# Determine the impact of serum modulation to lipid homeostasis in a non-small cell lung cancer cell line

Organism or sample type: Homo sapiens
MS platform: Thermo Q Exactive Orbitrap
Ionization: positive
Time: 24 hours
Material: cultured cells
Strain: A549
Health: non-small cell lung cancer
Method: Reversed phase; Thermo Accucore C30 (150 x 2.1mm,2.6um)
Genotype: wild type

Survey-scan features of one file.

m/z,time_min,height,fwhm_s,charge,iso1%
845.673,20.17,7.4e5,14,-,-
846.676,20.17,6.5e5,15,-,-
830.697,20.17,3.5e5,13,-,-
774.602,20.17,3.3e5,6,1,52
836.713,20.17,3.2e5,15,-,-
863.733,20.17,3.0e5,15,1,44
850.690,20.17,2.6e5,14,-,-
855.706,20.17,2.0e5,13,-,-
871.689,20.17,2.0e5,19,-,-
875.702,20.17,1.8e5,18,-,-
805.683,20.17,1.7e5,8,1,78
849.757,20.17,1.2e5,15,-,-
470.259,20.17,1.1e5,230,-,-
851.764,20.17,1.0e5,13,-,-
833.705,20.18,7.3e5,15,1,60
823.671,20.18,5.6e5,16,1,46
837.717,20.18,4.4e5,15,1,43
859.719,20.18,3.9e5,13,1,60
829.693,20.18,3.7e5,13,-,-
803.722,20.18,3.7e5,10,1,49
799.708,20.18,3.3e5,10,1,60
827.685,20.18,3.2e5,13,-,-
857.713,20.18,3.1e5,13,1,83
828.687,20.18,2.9e5,13,-,-
797.702,20.18,2.4e5,9,-,-
1353.349,20.18,1.9e5,6,1,90
847.751,20.18,1.7e5,14,-,-
563.534,20.18,1.5e5,103,-,-
817.769,20.18,1.3e5,9,-,-
811.751,20.18,1.3e5,9,-,-
877.709,20.18,1.2e5,18,-,-
785.618,20.18,1.1e5,5,-,-
505.509,20.18,4.8e5,30,-,-
807.690,20.18,1.9e5,10,1,63
793.641,20.18,1.8e5,9,-,-
484.472,20.18,1.7e5,11,-,-
348.201,20.18,1.7e5,207,-,-
494.529,20.18,1.2e5,5,-,-
1352.348,20.18,1.1e5,6,-,-
241.102,20.18,1.1e5,39,-,-
831.699,20.19,5.9e5,15,-,-
839.700,20.19,5.0e5,12,1,61
782.607,20.19,3.0e5,7,1,51
851.671,20.19,2.5e5,13,1,38
780.781,20.19,1.2e5,9,-,-
467.446,20.19,1.2e5,12,-,-
811.705,20.19,1.2e5,10,-,-
895.690,20.19,1.1e5,15,-,-
838.631,20.19,1.0e5,9,-,-
819.659,20.20,9.2e5,13,1,61
817.652,20.20,7.8e5,14,1,77
801.716,20.20,4.1e5,9,1,51
790.634,20.20,3.0e5,10,-,-
873.695,20.20,2.2e5,20,1,59
811.656,20.20,1.9e5,8,-,-
807.736,20.20,1.9e5,10,1,48
842.245,20.20,1.7e5,5,2,79
872.693,20.20,1.6e5,20,-,-
815.761,20.20,1.4e5,8,-,-
845.746,20.20,1.3e5,12,1,62
798.705,20.20,1.3e5,10,-,-
796.698,20.20,1.0e5,7,-,-
685.436,20.20,1.0e5,30,-,-
791.682,20.21,4.7e5,8,1,49
868.679,20.21,2.8e5,19,1,47
848.630,20.22,1.1e5,37,-,-
287.200,20.22,9.7e4,26,-,-
817.679,20.23,2.0e5,8,1,49
795.695,20.23,1.1e5,10,-,-
794.645,20.24,1.3e5,13,-,-
726.625,20.24,1.3e5,15,-,-
824.618,20.25,2.4e5,6,1,56
652.533,20.29,5.9e5,6,1,42
630.598,20.29,3.6e5,5,-,-
659.635,20.29,3.0e5,5,1,42
1250.127,20.29,2.0e5,4,1,84
614.576,20.29,1.8e5,5,-,-
786.638,20.29,1.4e5,23,-,-
820.698,20.30,2.0e5,4,-,-
635.554,20.30,1.4e5,5,-,-
629.582,20.30,1.2e5,7,-,-
894.694,20.31,1.3e5,16,-,-
629.555,20.34,1.1e5,14,-,-
824.729,20.35,1.2e5,10,-,-
837.682,20.36,4.1e5,11,1,57
821.719,20.36,2.5e5,12,1,37
920.311,20.37,1.8e5,6,1,86
832.756,20.37,1.3e5,12,-,-
740.641,20.38,3.7e5,10,1,52
489.478,20.38,1.7e5,26,-,-
736.755,20.41,2.2e5,9,1,51
878.756,20.43,2.1e5,6,2,142
878.255,20.43,1.2e5,5,-,-
615.580,20.45,4.4e5,6,1,41
477.465,20.45,1.1e5,28,-,-
638.657,20.46,1.7e5,6,1,41
310.310,20.46,1.6e5,8,-,-
369.352,20.47,2.2e5,10,-,-
827.701,20.48,7.6e5,11,-,-
558.489,20.48,2.8e5,8,1,37
811.667,20.48,1.5e5,11,1,50
829.708,20.48,1.3e5,9,1,52
675.604,20.49,1.1e5,6,-,-
664.587,20.49,1.0e5,5,-,-
339.289,20.52,2.9e5,6,-,-
601.516,20.52,1.3e5,6,-,-
706.744,20.53,3.1e5,8,1,48
646.577,20.53,2.6e5,7,1,41
651.532,20.53,1.6e5,7,1,46
361.274,20.53,1.3e5,6,-,-
399.251,20.53,1.0e5,32,-,-
758.606,20.54,2.4e5,11,1,61
792.697,20.54,1.1e5,13,-,-
759.687,20.56,1.1e5,5,-,-
853.678,20.58,1.6e5,11,-,-
676.575,20.60,1.0e5,4,-,-
598.608,20.61,2.9e5,6,1,28
789.622,20.61,2.1e5,11,1,50
620.589,20.61,1.6e5,7,-,-
606.542,20.61,1.5e5,7,-,-
673.625,20.61,1.1e5,9,-,-
610.649,20.61,1.1e5,5,-,-
622.595,20.61,1.1e5,4,-,-
372.337,20.61,1.1e5,4,-,-
784.667,20.62,4.7e5,10,1,52
671.618,20.62,3.5e5,10,-,-
596.601,20.62,3.3e5,6,1,47
669.613,20.62,2.6e5,6,-,-
818.709,20.62,2.2e5,7,-,-
915.265,20.62,1.9e5,6,2,143
592.588,20.62,1.8e5,6,-,-
685.666,20.62,1.6e5,8,-,-
617.641,20.62,1.5e5,8,-,-
578.590,20.62,1.3e5,6,-,-
608.642,20.62,1.1e5,4,-,-
666.602,20.62,1.1e5,3,-,-
687.673,20.62,1.1e5,7,-,-
623.661,20.62,1.0e5,4,-,-
370.331,20.62,1.0e5,4,-,-
627.674,20.62,9.8e4,5,-,-
850.674,20.63,9.0e5,6,1,46
838.726,20.63,5.9e5,5,1,49
848.759,20.63,3.6e5,5,1,50
584.561,20.63,3.2e5,7,1,39
844.745,20.63,3.0e5,4,1,51
618.583,20.63,2.9e5,8,-,-
611.621,20.63,2.7e5,6,1,44
616.576,20.63,2.2e5,7,-,-
601.586,20.63,2.1e5,7,1,49
606.614,20.63,1.8e5,7,-,-
683.660,20.63,1.7e5,7,-,-
600.615,20.63,1.6e5,6,-,-
609.614,20.63,1.5e5,8,-,-
581.551,20.63,1.5e5,8,-,-
681.653,20.63,1.4e5,5,-,-
856.785,20.63,1.4e5,4,-,-
576.584,20.63,1.3e5,3,-,-
595.597,20.63,1.1e5,3,-,-
862.714,20.63,1.0e5,3,-,-
579.535,20.64,6.0e5,6,1,41
810.683,20.64,5.6e5,5,1,45
326.317,20.64,4.4e5,6,1,29
856.694,20.64,4.1e5,6,1,38
613.628,20.64,3.3e5,6,1,40
586.639,20.64,3.0e5,6,-,-
852.773,20.64,2.9e5,5,1,42
324.310,20.64,2.3e5,6,-,-
313.274,20.64,2.2e5,9,-,-
638.653,20.64,1.7e5,5,-,-
560.603,20.64,1.6e5,5,-,-
805.699,20.64,1.6e5,8,-,-
332.337,20.64,1.5e5,6,-,-
550.569,20.64,1.3e5,5,-,-
598.576,20.64,1.3e5,11,-,-
558.595,20.64,1.2e5,3,-,-
322.304,20.64,1.2e5,5,-,-
603.534,20.64,1.1e5,5,-,-
858.792,20.64,9.8e4,3,-,-
582.625,20.65,6.6e5,5,1,27
580.618,20.65,6.4e5,5,1,38
328.324,20.65,5.4e5,6,-,-
316.284,20.65,4.4e5,6,-,-
570.584,20.65,4.4e5,6,1,38
330.331,20.65,4.0e5,6,-,-
574.598,20.65,3.6e5,5,1,34
576.604,20.65,3.4e5,6,1,44
599.652,20.65,2.9e5,5,1,35
600.594,20.65,2.5e5,6,-,-
842.739,20.65,2.4e5,6,1,60
558.545,20.65,2.3e5,5,-,-
601.659,20.65,2.3e5,5,-,-
594.574,20.65,2.2e5,6,-,-
595.639,20.65,2.1e5,6,1,40
356.355,20.65,2.0e5,5,-,-
638.591,20.65,1.9e5,6,-,-
564.616,20.65,1.9e5,5,-,-
590.561,20.65,1.7e5,6,-,-
562.609,20.65,1.7e5,6,-,-
585.605,20.65,1.7e5,5,-,-
554.581,20.65,1.6e5,5,-,-
552.575,20.65,1.6e5,6,-,-
591.625,20.65,1.5e5,4,-,-
593.632,20.65,1.5e5,6,-,-
649.618,20.65,1.5e5,5,-,-
566.624,20.65,1.5e5,6,-,-
646.619,20.65,1.4e5,6,-,-
813.725,20.65,1.4e5,9,-,-
860.708,20.65,1.3e5,4,-,-
603.666,20.65,1.3e5,5,-,-
567.578,20.65,1.3e5,5,-,-
556.589,20.65,1.2e5,4,-,-
354.348,20.65,1.2e5,5,-,-
540.535,20.65,1.1e5,9,-,-
583.598,20.65,1.1e5,4,-,-
608.622,20.65,1.1e5,3,-,-
826.669,20.65,1.1e5,15,-,-
630.565,20.65,1.0e5,4,-,-
631.629,20.65,7.3e5,5,1,36
629.622,20.65,7.2e5,5,-,-
641.663,20.65,6.7e5,5,1,43
653.631,20.65,6.6e5,6,1,51
633.636,20.65,5.4e5,5,1,36
639.656,20.65,5.1e5,5,1,53
584.632,20.65,5.1e5,6,1,26
627.615,20.65,4.8e5,5,1,63
572.591,20.65,4.6e5,5,1,30
619.527,20.65,4.5e5,9,1,42
578.611,20.65,4.4e5,6,1,52
635.643,20.65,3.6e5,5,1,36
667.678,20.65,3.1e5,6,1,47
647.683,20.65,2.9e5,6,-,-
625.608,20.65,2.9e5,5,1,62
568.578,20.65,2.9e5,5,1,56
651.624,20.65,2.8e5,6,-,-
597.645,20.65,2.6e5,5,1,39
592.567,20.65,2.6e5,6,-,-
648.554,20.65,2.5e5,7,1,45
634.578,20.65,2.4e5,6,1,46
652.627,20.65,2.0e5,6,-,-
587.611,20.65,1.9e5,5,-,-
589.619,20.65,1.8e5,5,-,-
596.580,20.65,1.4e5,7,-,-
360.369,20.65,1.4e5,5,-,-
642.606,20.65,1.4e5,7,-,-
649.689,20.65,1.4e5,3,-,-
588.645,20.65,1.3e5,4,-,-
598.589,20.65,1.1e5,6,-,-
811.718,20.65,1.1e5,10,-,-
555.535,20.65,1.1e5,5,-,-
640.587,20.66,6.1e5,5,1,43
645.676,20.66,5.3e5,5,1,29
342.299,20.66,4.5e5,6,-,-
661.658,20.66,4.4e5,6,1,30
669.684,20.66,3.5e5,6,1,42
617.582,20.66,3.3e5,6,-,-
344.315,20.66,3.2e5,6,-,-
660.593,20.66,2.5e5,9,1,64
665.671,20.66,2.4e5,6,1,57
602.602,20.66,2.3e5,6,1,37
358.362,20.66,2.1e5,5,-,-
645.543,20.66,2.0e5,6,-,-
664.607,20.66,2.0e5,9,-,-
994.330,20.66,1.8e5,5,-,-
647.610,20.66,1.6e5,8,-,-
619.587,20.66,1.5e5,6,-,-
346.322,20.66,1.5e5,5,-,-
591.564,20.66,1.5e5,16,-,-
623.601,20.66,1.3e5,5,-,-
632.571,20.66,1.3e5,6,-,-
608.561,20.66,1.3e5,4,-,-
622.608,20.66,1.2e5,4,-,-
588.554,20.66,1.0e5,4,-,-
656.583,20.67,7.3e5,9,1,40
537.572,20.67,3.2e5,5,-,-
341.305,20.67,2.9e5,7,-,-
673.698,20.67,2.4e5,6,-,-
995.330,20.67,1.9e5,5,1,87
619.651,20.67,1.8e5,7,-,-
605.551,20.67,1.2e5,8,-,-
675.704,20.67,1.2e5,5,-,-
700.731,20.67,1.1e5,4,-,-
654.667,20.68,7.7e5,5,-,-
636.657,20.68,2.9e5,5,-,-
693.628,20.68,1.9e5,6,1,48
620.602,20.68,1.1e5,6,-,-
676.648,20.69,2.7e5,6,-,-
666.690,20.69,1.9e5,5,-,-
670.611,20.70,4.7e5,6,-,-
652.643,20.70,2.8e5,6,-,-
654.650,20.70,1.7e5,6,-,-
668.697,20.70,1.4e5,5,-,-
630.620,20.71,6.9e5,6,-,-
662.676,20.71,2.7e5,5,1,43
660.670,20.71,1.9e5,6,1,53
658.663,20.71,1.2e5,5,-,-
674.625,20.71,1.1e5,5,-,-
577.566,20.72,3.0e5,19,1,42
672.620,20.72,1.2e5,10,-,-
828.649,20.73,1.7e5,9,1,51
630.332,20.74,1.1e5,46,-,-
800.653,20.75,3.4e5,22,1,46
940.854,20.76,1.4e5,8,1,60
945.808,20.77,1.0e5,6,-,-
812.698,20.80,5.9e5,6,1,30
840.699,20.80,1.7e5,6,-,-
952.274,20.80,1.6e5,6,-,-
622.614,20.81,4.1e5,6,1,40
952.774,20.81,3.1e5,6,2,137
834.679,20.81,2.0e5,6,1,53
804.640,20.82,9.9e4,14,-,-
503.493,20.84,2.3e5,26,1,30
863.698,20.86,1.6e5,12,-,-
804.703,20.88,1.4e5,10,-,-
842.720,20.89,8.5e5,12,1,37
871.698,20.89,4.2e5,13,-,-
865.749,20.89,2.2e5,15,-,-
903.733,20.89,1.5e5,15,-,-
901.727,20.89,1.5e5,18,-,-
886.748,20.90,2.0e5,12,-,-
804.675,20.90,1.5e5,13,-,-
522.561,20.90,1.3e5,5,-,-
852.648,20.91,2.7e5,6,1,72
867.756,20.91,1.6e5,12,-,-
938.837,20.91,1.3e5,7,1,62
858.726,20.92,1.7e5,13,-,-
620.577,20.92,1.0e5,4,-,-
802.669,20.93,8.0e5,13,1,46
872.701,20.93,3.3e5,13,-,-
887.751,20.93,3.0e5,12,-,-
849.695,20.93,2.3e5,18,-,-
853.709,20.93,1.8e5,15,1,65
776.654,20.93,1.5e5,13,-,-
835.767,20.94,8.5e5,10,-,-
823.726,20.94,8.1e5,10,1,47
870.694,20.94,8.0e5,13,-,-
873.705,20.94,7.8e5,12,1,69
877.718,20.94,6.2e5,12,1,48
845.800,20.94,4.5e5,9,1,39
844.679,20.94,4.2e5,13,1,50
861.736,20.94,3.3e5,12,1,62
896.711,20.94,2.9e5,13,1,47
889.758,20.94,2.8e5,14,1,68
852.684,20.94,2.6e5,13,1,46
849.814,20.94,2.4e5,11,1,39
881.732,20.94,2.4e5,12,1,69
838.776,20.94,2.3e5,12,-,-
893.772,20.94,1.9e5,12,-,-
1068.348,20.94,1.7e5,6,1,96
650.646,20.94,1.3e5,5,1,67
845.709,20.94,1.1e5,10,-,-
905.742,20.94,1.1e5,16,-,-
786.601,20.94,1.0e5,9,-,-
855.742,20.94,9.9e4,6,-,-
859.729,20.95,2.8e5,14,1,71
885.745,20.95,2.5e5,12,-,-
989.283,20.95,2.5e5,5,2,153
857.722,20.95,2.0e5,12,-,-
899.721,20.95,1.7e5,15,1,87
925.728,20.95,1.1e5,11,1,74
849.724,20.95,1.0e5,8,-,-
648.629,20.96,2.7e5,6,-,-
888.755,20.96,1.8e5,12,-,-
895.641,20.96,1.7e5,12,1,56
851.729,20.96,1.2e5,9,1,62
866.752,20.96,1.2e5,17,-,-
670.611,20.96,1.0e5,5,-,-
837.773,20.97,5.5e5,10,-,-
836.769,20.97,4.2e5,11,-,-
839.780,20.97,4.0e5,10,1,51
851.702,20.97,2.5e5,15,1,42
883.738,20.97,2.1e5,12,1,68
850.699,20.97,1.6e5,15,-,-
902.730,20.97,1.3e5,19,-,-
895.778,20.97,1.3e5,14,-,-
805.678,20.97,1.2e5,10,-,-
843.793,20.98,4.0e5,10,1,56
847.688,20.98,2.5e5,15,1,84
778.801,20.99,2.1e5,8,1,59
802.634,20.99,2.0e5,16,1,60
510.479,20.99,1.8e5,76,-,-
637.624,20.99,1.6e5,5,-,-
851.820,20.99,1.3e5,10,-,-
846.685,21.00,1.1e5,14,-,-
638.627,21.00,1.1e5,9,-,-
898.717,21.00,1.0e5,19,-,-
768.671,21.02,3.4e5,10,1,52
477.464,21.02,1.2e5,25,-,-
509.475,21.03,5.1e5,120,-,-
526.501,21.03,2.4e5,64,1,44
656.582,21.04,6.1e5,8,-,-
624.629,21.04,1.5e5,7,1,52
661.538,21.04,1.1e5,9,-,-
823.678,21.05,1.1e5,21,-,-
533.541,21.07,4.5e5,26,1,35
1026.291,21.10,1.7e5,6,-,-
1026.793,21.11,3.6e5,6,2,147
666.640,21.12,3.4e5,5,1,44
748.790,21.12,2.7e5,8,1,48
680.687,21.12,1.1e5,5,1,49
688.621,21.13,1.2e5,5,1,46
